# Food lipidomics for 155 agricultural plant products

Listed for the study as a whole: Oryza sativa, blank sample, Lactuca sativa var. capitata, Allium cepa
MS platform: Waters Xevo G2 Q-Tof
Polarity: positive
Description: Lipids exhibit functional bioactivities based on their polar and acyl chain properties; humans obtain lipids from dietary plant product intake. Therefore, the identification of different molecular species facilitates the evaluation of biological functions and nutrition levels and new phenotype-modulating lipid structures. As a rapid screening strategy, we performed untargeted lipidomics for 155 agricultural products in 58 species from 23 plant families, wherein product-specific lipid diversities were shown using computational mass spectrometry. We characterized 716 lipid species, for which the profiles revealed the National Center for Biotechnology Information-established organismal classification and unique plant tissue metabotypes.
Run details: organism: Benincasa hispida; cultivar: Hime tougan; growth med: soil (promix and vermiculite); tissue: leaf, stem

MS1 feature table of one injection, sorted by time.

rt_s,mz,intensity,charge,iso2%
429,399.250,3.7e2,-,-
430,751.643,1.6e3,-,-
430,780.631,9.8e2,-,-
430,828.648,8.6e2,-,-
430,829.645,8.4e2,-,-
430,782.562,7.4e2,-,-
430,543.499,4.0e2,-,-
430,237.111,3.8e2,-,-
431,1467.997,1.7e3,1,-
431,828.655,6.9e2,-,-
431,752.635,5.9e2,-,-
431,811.630,5.1e2,-,-
431,1414.990,4.4e2,-,-
431,758.517,3.5e2,-,-
432,911.648,1.1e3,1,-
432,188.958,7.3e2,-,-
432,781.557,4.1e2,-,-
432,1450.970,3.3e2,-,-
433,919.762,1.8e3,1,-
433,905.725,1.1e3,-,-
433,1020.821,1.0e3,-,-
433,918.723,1.0e3,-,-
433,894.724,9.0e2,-,-
433,710.464,4.6e2,-,-
434,902.038,9.9e2,2,-
434,392.286,7.1e2,-,-
434,895.547,5.5e2,-,-
434,1462.991,5.1e2,-,-
434,689.501,5.0e2,-,-
434,142.124,5.8e2,-,-
434,916.550,4.9e2,-,-
434,906.757,4.5e2,-,-
434,760.550,4.2e2,-,-
434,840.739,3.9e2,-,-
434,820.609,3.7e2,-,-
435,898.730,1.6e3,1,-
435,892.544,7.2e2,-,-
435,1417.995,6.3e2,-,-
435,114.090,5.0e2,-,-
435,139.122,4.6e2,-,-
435,907.552,4.2e2,-,-
435,912.760,3.8e2,-,-
436,690.508,1.2e3,-,-
436,831.660,4.6e2,-,-
436,575.509,3.5e2,-,-
436,878.715,1.2e3,-,-
436,780.563,8.0e2,-,-
436,1444.024,6.6e2,-,-
436,279.160,5.3e2,-,-
436,713.501,4.5e2,-,-
436,880.727,3.7e2,-,-
437,786.605,6.9e2,-,-
437,1443.003,6.6e2,-,-
437,688.503,5.3e2,-,-
437,830.657,5.0e2,-,-
437,896.534,4.9e2,-,-
437,915.556,4.0e2,2,-
438,982.269,1.2e3,-,-
438,712.482,8.1e2,-,-
438,710.477,7.4e2,-,-
438,886.733,4.9e2,-,-
438,552.440,4.7e2,-,-
438,1417.973,4.4e2,-,-
438,682.711,1.7e3,1,40
438,712.496,1.0e3,-,-
438,916.531,8.3e2,1,-
438,882.746,6.3e2,-,-
438,652.413,6.1e2,-,-
438,982.295,5.8e2,-,-
438,1470.020,5.1e2,-,-
439,981.279,1.4e3,-,-
439,841.706,1.3e3,-,-
439,980.279,1.2e3,-,-
439,724.714,1.1e3,-,-
439,382.404,8.4e2,-,-
439,659.632,7.1e2,1,-
439,916.033,6.5e2,2,-
439,450.353,5.0e2,-,-
439,1039.857,4.8e2,-,-
439,747.593,4.8e2,-,-
439,984.278,4.1e2,-,-
439,738.725,3.6e2,-,-
439,338.339,3.4e2,-,-
439,682.687,5.7e2,-,-
439,129.104,5.3e2,-,-
439,654.398,3.4e2,-,-
439,886.707,3.3e2,-,-
440,409.442,1.3e3,-,-
440,1416.990,6.7e2,-,-
440,580.467,4.7e2,-,-
440,891.063,3.7e2,-,-
440,873.569,9.7e2,-,-
440,1469.020,7.7e2,-,-
440,894.506,4.6e2,-,-
440,778.540,3.7e2,-,-
441,665.645,1.1e3,-,-
441,926.759,8.2e2,-,-
441,890.038,6.7e2,-,-
441,651.394,5.7e2,-,-
441,889.549,4.9e2,-,-
441,151.122,4.2e2,-,-
441,908.536,3.6e2,-,-
443,690.490,1.1e3,-,-
443,782.571,9.7e2,-,-
443,465.505,9.1e2,-,-
443,891.535,6.9e2,-,-
443,183.149,6.8e2,-,-
443,908.768,5.4e2,-,-
443,1417.998,4.8e2,-,-
443,498.526,1.4e3,-,-
443,718.728,6.9e2,-,-
443,926.741,6.0e2,-,-
443,693.452,4.7e2,-,-
443,301.218,3.2e2,-,-
444,1468.022,4.6e2,-,-
444,715.518,4.0e2,-,-
444,170.155,3.4e2,-,-
444,149.023,1.1e3,-,-
444,1038.875,8.1e2,1,26
444,553.429,6.4e2,-,-
444,449.334,5.5e2,-,-
444,1464.996,4.9e2,-,-
444,1039.896,4.2e2,-,-
445,922.312,8.6e2,-,-
445,1443.013,7.4e2,1,-
445,921.309,6.9e2,-,-
445,920.322,6.0e2,-,-
445,1470.026,5.1e2,-,-
445,988.821,3.7e2,-,-
446,712.515,8.9e2,-,-
446,137.107,3.6e2,-,-
447,898.709,1.4e3,1,-
447,913.668,9.8e2,-,-
447,784.591,7.1e2,-,-
447,813.662,5.9e2,-,-
447,142.122,4.5e2,-,-
447,1465.999,4.0e2,-,-
447,156.140,3.6e2,-,-
448,963.777,1.8e3,-,-
448,1022.842,1.3e3,-,-
448,983.610,9.7e2,-,-
448,1024.830,9.1e2,-,-
448,980.788,6.5e2,1,-
448,691.518,4.9e2,-,-
448,895.532,4.5e2,-,-
449,912.748,1.5e3,-,-
449,750.691,1.1e3,-,-
449,894.544,9.5e2,-,-
449,1416.981,4.9e2,-,-
449,972.807,4.6e2,-,-
451,855.725,1.6e3,1,-
451,826.767,5.8e2,-,-
451,139.125,3.9e2,-,-
451,155.120,3.4e2,-,-
452,830.704,1.0e3,-,-
452,534.426,8.7e2,-,-
452,391.337,7.6e2,-,-
452,784.575,7.6e2,-,-
452,926.763,6.9e2,-,-
452,973.809,6.1e2,-,-
452,1050.856,5.0e2,-,-
452,757.550,4.8e2,-,-
452,711.476,4.2e2,-,-
452,137.134,3.7e2,-,-
452,1469.995,3.1e2,1,-
453,916.789,1.7e3,1,-
453,829.716,1.3e3,-,-
453,423.416,1.2e3,-,-
453,884.752,1.0e3,-,-
453,766.736,8.8e2,-,-
453,692.525,6.1e2,-,-
453,151.124,6.0e2,-,-
453,279.161,4.0e2,-,-
453,780.744,3.2e2,-,-
454,893.532,1.3e3,-,-
454,739.736,1.0e3,-,-
454,782.642,8.7e2,-,-
454,995.875,7.3e2,-,-
454,696.688,5.7e2,-,-
454,645.342,5.6e2,-,-
454,891.062,5.2e2,-,-
454,543.500,4.7e2,-,-
454,156.135,4.2e2,-,-
454,778.532,3.8e2,-,-
455,745.589,8.3e2,1,-
455,573.487,3.8e2,-,-
456,688.490,1.7e3,-,-
456,712.487,1.2e3,-,-
456,188.960,1.1e3,-,-
456,780.551,1.1e3,-,-
456,766.689,9.8e2,-,-
456,149.026,8.0e2,-,-
456,1419.002,6.7e2,1,-
456,757.568,5.6e2,-,-
456,1049.870,5.1e2,-,-
456,767.717,4.6e2,-,-
456,717.524,3.8e2,-,-
456,446.385,3.5e2,-,-
457,758.566,1.6e3,1,-
457,786.749,7.3e2,-,-
